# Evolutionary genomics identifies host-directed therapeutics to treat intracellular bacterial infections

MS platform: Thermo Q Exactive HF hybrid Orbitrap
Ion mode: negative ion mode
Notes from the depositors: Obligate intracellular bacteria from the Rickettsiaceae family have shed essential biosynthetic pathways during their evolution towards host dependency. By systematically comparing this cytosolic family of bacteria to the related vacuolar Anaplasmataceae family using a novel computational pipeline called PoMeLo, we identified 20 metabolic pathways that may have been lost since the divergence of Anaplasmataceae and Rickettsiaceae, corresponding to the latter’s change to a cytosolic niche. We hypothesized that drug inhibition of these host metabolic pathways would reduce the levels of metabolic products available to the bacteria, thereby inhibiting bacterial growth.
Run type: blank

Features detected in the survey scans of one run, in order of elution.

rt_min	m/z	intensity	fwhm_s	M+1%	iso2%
5.16	327.233	2.4e5	13	-	-
5.16	654.541	1.3e5	24	-	-
5.16	664.554	9.0e4	3	-	-
5.16	227.057	7.0e4	7	-	-
5.16	779.640	2.8e5	5	46	70
5.16	535.386	1.4e5	8	-	-
5.16	724.331	9.7e4	1	-	-
5.17	482.430	1.2e5	3	-	-
5.17	558.329	6.8e4	7	-	-
5.17	780.568	7.8e4	4	-	-
5.17	393.374	6.6e4	3	-	-
5.18	748.433	7.9e4	10	-	-
5.19	778.379	1.5e5	4	60	-
5.19	398.291	7.8e4	8	-	-
5.19	783.332	7.6e4	3	-	-
5.20	1191.772	2.1e5	3	75	-
5.20	916.605	8.1e4	4	-	-
5.20	1254.768	1.8e5	3	71	-
5.20	788.327	1.4e5	3	-	-
5.20	802.302	9.5e4	8	-	-
5.20	758.367	6.8e4	1	-	-
5.21	1193.779	8.4e4	4	-	-
5.21	737.330	1.8e5	4	-	-
5.22	915.601	1.8e5	4	-	-
5.22	680.305	1.0e5	4	-	-
5.22	579.537	7.6e4	4	-	-
5.22	789.331	7.3e4	3	-	-
5.22	443.338	7.1e4	2	-	-
5.23	674.334	9.0e4	2	-	-
5.23	284.990	6.4e4	2	-	-
5.23	755.300	1.8e5	4	40	-
5.23	354.346	1.3e5	7	-	-
5.23	797.606	9.1e4	2	-	-
5.24	777.550	6.6e4	4	-	-
5.24	672.416	8.2e4	4	-	-
5.25	397.226	1.1e5	7	-	-
5.25	738.308	7.6e4	3	-	-
5.25	326.188	2.1e5	4	-	-
5.25	687.260	1.9e5	4	-	-
5.25	459.327	1.2e5	6	-	-
5.25	667.515	1.0e5	7	-	-
5.25	337.237	9.9e4	6	-	-
5.25	299.259	9.7e4	9	-	-
5.25	305.023	8.8e4	11	-	-
5.25	446.356	7.5e4	5	-	-
5.25	277.181	7.1e4	12	-	-
5.25	394.287	6.6e4	3	-	-
5.26	450.315	1.7e5	6	-	-
5.26	785.348	1.5e5	3	-	-
5.26	374.273	1.1e5	6	-	-
5.26	439.284	1.1e5	6	-	-
5.26	365.267	9.7e4	6	-	-
5.26	331.000	9.3e4	13	-	-
5.26	292.892	9.0e4	5	-	-
5.26	505.353	8.6e4	5	-	-
5.26	285.271	8.4e4	8	-	-
5.27	419.320	2.3e5	6	29	-
5.27	393.295	1.9e5	5	-	-
5.27	291.008	1.7e5	20	-	-
5.27	658.368	1.3e5	5	-	-
5.27	409.245	1.3e5	5	-	-
5.27	822.616	1.1e5	4	-	-
5.27	455.014	1.1e5	6	-	-
5.27	648.372	1.1e5	3	-	-
5.27	465.325	9.7e4	8	-	-
5.27	816.577	9.3e4	10	-	-
5.27	563.469	9.3e4	2	-	-
5.27	377.259	8.5e4	6	-	-
5.27	405.304	8.4e4	6	-	-
5.27	561.304	8.1e4	10	-	-
5.27	488.360	7.6e4	9	-	-
5.27	377.287	7.0e4	4	-	-
5.27	639.486	6.6e4	4	-	-
5.27	358.995	1.6e5	19	-	-
5.27	665.270	1.5e5	4	-	-
5.27	440.998	1.4e5	5	-	-
5.27	366.993	8.7e4	13	-	-
5.27	491.339	8.6e4	5	-	-
5.27	375.179	8.5e4	6	-	-
5.27	727.269	8.1e4	3	-	-
5.28	353.200	1.8e5	6	-	-
5.28	819.289	1.5e5	5	75	-
5.28	471.385	9.9e4	6	-	-
5.28	337.206	9.9e4	5	-	-
5.28	328.168	9.6e4	4	-	-
5.28	529.463	9.4e4	7	-	-
5.28	390.294	8.5e4	10	-	-
5.28	802.562	8.2e4	8	-	-
5.28	379.279	8.2e4	7	-	-
5.28	355.187	8.0e4	5	-	-
5.28	669.272	1.5e5	4	-	-
5.28	662.538	1.3e5	8	-	-
5.28	387.026	1.0e5	8	-	-
5.28	586.328	1.0e5	4	-	-
5.28	700.415	8.0e4	3	-	-
5.28	332.270	7.3e4	2	-	-
5.28	467.305	7.3e4	8	-	-
5.29	373.010	2.0e5	17	-	-
5.29	445.222	1.8e5	6	-	-
5.29	835.263	8.9e4	2	-	-
5.29	789.478	8.6e4	3	-	-
5.29	626.509	8.1e4	6	-	-
5.30	549.526	2.2e5	5	50	-
5.30	791.565	1.2e5	10	-	-
5.30	837.279	1.1e5	3	-	-
5.30	776.547	1.5e5	3	-	-
5.30	719.515	1.1e5	5	66	-
5.31	510.350	1.9e5	9	-	-
5.31	301.796	1.8e5	2	-	-
5.31	426.982	7.1e4	9	-	-
5.32	790.562	1.8e5	5	-	-
5.32	777.550	9.2e4	4	-	-
5.32	227.057	7.0e4	8	-	-
5.33	257.239	7.2e4	3	-	-
5.33	794.376	8.0e4	3	-	-
5.34	610.301	1.1e5	4	-	-
5.34	689.537	7.1e4	6	-	-
5.34	432.316	1.5e5	3	-	-
5.34	808.389	1.5e5	5	45	-
5.34	691.551	7.7e4	7	-	-
5.35	908.352	7.7e4	4	-	-
5.36	333.280	9.6e4	7	-	-
5.36	812.366	2.4e5	6	-	-
5.36	870.298	8.5e4	4	-	-
5.37	746.293	1.4e5	4	31	-
5.37	753.322	1.4e5	3	-	-
5.37	791.373	9.1e4	4	-	-
5.37	811.405	6.8e4	4	-	-
5.37	784.346	9.0e4	5	-	-
5.37	793.389	8.0e4	3	-	-
5.38	794.346	1.4e5	3	51	-
5.38	782.373	9.0e4	4	-	-
5.38	756.321	2.1e5	4	-	-
5.38	810.404	1.7e5	8	-	-
5.38	416.022	1.3e5	4	-	-
5.38	824.308	7.6e4	2	-	-
5.38	796.389	1.3e5	9	-	-
5.39	814.382	1.8e5	5	-	-
5.39	239.060	6.7e4	3	-	-
5.39	785.348	1.4e5	4	56	-
5.39	501.391	7.7e4	4	-	-
5.39	439.284	7.0e4	3	-	-
5.40	968.226	2.0e5	3	83	80
5.40	640.525	8.0e4	5	-	-
5.40	344.979	8.0e4	6	-	-
5.40	626.509	7.4e4	3	-	-
5.40	407.187	7.1e4	5	-	-
5.41	801.342	1.0e5	3	-	-
5.41	498.417	7.5e4	2	-	-
5.41	276.992	8.7e4	5	-	-
5.42	754.341	2.9e5	4	-	-
5.42	646.319	1.1e5	4	-	-
5.42	529.463	6.6e4	5	-	-
5.42	829.374	2.9e5	10	-	-
5.42	737.327	1.0e5	4	-	-
5.42	400.307	9.0e4	4	-	-
5.43	740.326	2.4e5	3	30	-
5.43	826.400	1.2e5	4	-	-
5.43	310.283	7.0e4	7	-	-
5.44	755.344	1.3e5	3	-	-
5.44	783.332	1.2e5	3	-	-
5.44	796.262	1.2e5	3	-	-
5.44	1124.308	1.1e5	3	-	-
5.44	692.305	2.7e5	5	-	-
5.44	750.271	2.2e5	3	-	-
5.44	311.295	1.5e5	3	-	-
5.44	721.257	8.4e4	3	-	-
5.45	755.300	1.3e5	4	-	-
5.45	803.294	1.1e5	3	-	-
5.46	423.276	7.4e4	8	-	-
5.46	747.430	1.5e5	3	-	-
5.46	704.557	7.0e4	8	-	-
5.47	409.244	1.6e5	3	-	-
5.48	267.196	1.6e5	4	-	-
5.48	706.320	1.6e5	3	-	-
5.48	680.556	1.6e5	17	-	-
5.48	567.512	1.2e5	4	-	-
5.49	535.386	2.9e5	6	-	-
5.49	508.372	1.6e5	5	-	-
5.49	677.537	1.3e5	18	-	-
5.49	352.213	2.4e5	4	-	-
5.49	409.405	2.3e5	8	-	-
5.49	445.260	2.1e5	10	-	-
5.49	835.632	1.8e5	6	-	-
5.49	416.284	1.7e5	6	-	-
5.49	244.064	1.7e5	8	-	-
5.49	469.266	1.6e5	11	-	-
5.49	271.228	1.6e5	7	-	-
5.49	405.268	1.4e5	5	-	-
5.49	705.566	1.4e5	6	-	-
5.49	359.153	8.8e4	7	-	-
5.50	962.615	2.6e5	6	-	-
5.50	892.619	2.4e5	4	-	-
5.50	869.580	2.4e5	7	-	-
5.50	792.393	1.9e5	4	-	-
5.50	895.584	1.8e5	2	-	-
5.50	316.104	1.7e5	7	-	-
5.50	909.598	1.4e5	3	-	-
5.51	530.370	2.7e5	7	-	-
5.51	310.202	2.5e5	5	-	-
